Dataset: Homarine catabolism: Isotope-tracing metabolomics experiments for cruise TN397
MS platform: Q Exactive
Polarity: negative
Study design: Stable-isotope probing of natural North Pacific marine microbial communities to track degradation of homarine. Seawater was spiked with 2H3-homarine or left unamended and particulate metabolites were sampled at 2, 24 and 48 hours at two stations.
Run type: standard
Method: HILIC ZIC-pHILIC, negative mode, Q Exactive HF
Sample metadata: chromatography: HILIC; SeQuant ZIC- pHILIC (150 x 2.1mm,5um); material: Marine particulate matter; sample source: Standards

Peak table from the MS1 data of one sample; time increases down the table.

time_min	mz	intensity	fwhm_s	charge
14.35	207.088	4.2e4	13	-
14.37	190.940	7.4e4	16	-
14.37	188.057	6.9e4	26	-
14.38	133.040	1.5e5	13	-
14.38	93.028	5.9e4	8	-
14.38	119.035	5.5e4	12	-
14.38	61.007	5.5e4	17	-
14.38	228.924	5.5e4	6	-
14.38	131.043	4.8e4	14	-
14.40	205.073	4.5e4	6	-
14.41	159.031	4.8e4	9	-
14.41	199.073	4.8e4	14	-
14.41	211.074	4.6e4	20	-
14.43	61.001	4.0e5	11	-
14.43	113.035	1.5e5	51	-
14.43	172.051	6.0e4	33	-
14.43	230.105	4.8e4	7	-
14.43	223.073	4.4e4	10	-
14.44	61.998	1.1e5	35	-
14.44	102.988	5.3e4	44	-
14.44	157.011	5.1e4	51	-
14.44	99.044	4.3e4	6	-
14.46	152.046	1.3e5	22	-
14.46	527.958	9.8e4	17	-
14.46	68.024	7.7e4	23	-
14.46	213.089	7.6e4	11	-
14.46	126.030	6.0e4	13	-
14.46	132.039	5.0e4	13	-
14.46	124.058	4.4e4	15	-
14.46	99.055	4.2e4	14	-
14.47	214.082	1.1e5	12	-
14.47	117.020	7.3e4	20	-
14.47	115.050	5.8e4	30	-
14.47	93.000	4.5e4	21	-
14.49	61.003	8.5e4	15	-
14.50	61.017	1.0e5	17	-
14.50	263.475	7.4e4	17	-
14.50	93.020	6.4e4	30	-
14.50	99.008	6.1e4	18	-
14.50	176.082	5.7e4	27	-
14.50	97.003	4.8e4	8	-
14.50	127.039	4.8e4	7	-
14.50	176.046	4.5e4	13	-
14.50	165.041	4.4e4	9	-
14.50	134.046	4.1e4	19	-
14.52	61.036	1.0e5	38	-
14.52	132.019	6.7e4	36	-
14.52	98.965	5.8e4	68	-
14.52	176.057	4.5e4	17	-
14.54	210.059	1.4e5	17	-
14.54	61.027	1.0e5	29	-
14.54	309.507	8.2e4	23	-
14.54	154.061	5.3e4	22	-
14.54	177.041	5.0e4	17	-
14.54	164.065	4.7e4	11	-
14.54	141.066	4.4e4	6	-
14.55	103.039	4.8e4	24	-
14.57	742.070	1.5e5	13	-
14.57	149.054	5.6e4	17	-
14.57	143.071	4.3e4	33	-
14.58	213.074	1.2e5	10	-
14.58	121.059	5.5e4	13	-
14.58	135.019	4.3e4	8	-
14.60	283.637	5.1e4	23	-
14.60	237.124	4.4e4	11	-
14.61	90.009	4.5e5	46	-
14.61	96.019	4.9e4	34	-
14.61	208.950	4.5e4	16	-
14.63	115.003	5.1e4	28	-
14.63	149.962	4.8e4	17	-
14.64	171.138	6.1e4	29	-
14.64	156.942	5.7e4	35	-
14.66	225.089	7.0e4	27	-
14.66	155.036	6.8e4	30	-
14.66	222.930	4.8e4	9	-
14.66	137.054	4.3e4	18	-
14.67	237.089	5.7e4	8	-
14.67	93.000	5.5e4	10	-
14.69	214.081	1.1e5	51	-
14.70	118.926	5.0e4	22	-
14.75	61.017	1.1e5	12	-
14.77	96.959	2.6e5	5	-
14.77	206.952	1.4e5	17	-
14.77	192.972	7.8e4	8	-
14.77	191.093	6.0e4	44	-
14.77	150.959	5.4e4	28	-
14.77	199.062	4.6e4	10	-
14.78	61.027	9.5e4	12	-
14.78	115.003	4.3e4	6	-
14.80	135.019	4.5e4	13	-
14.80	147.056	4.3e4	16	-
14.80	241.084	4.2e4	9	-
14.86	102.988	4.6e4	17	-
14.86	237.124	4.5e4	29	-
14.87	305.069	1.1e5	15	2
14.87	167.057	4.1e4	14	-
14.89	113.023	5.9e4	23	-
14.89	80.024	5.2e4	12	-
14.90	689.089	2.4e5	10	1
14.90	611.145	2.2e5	14	-
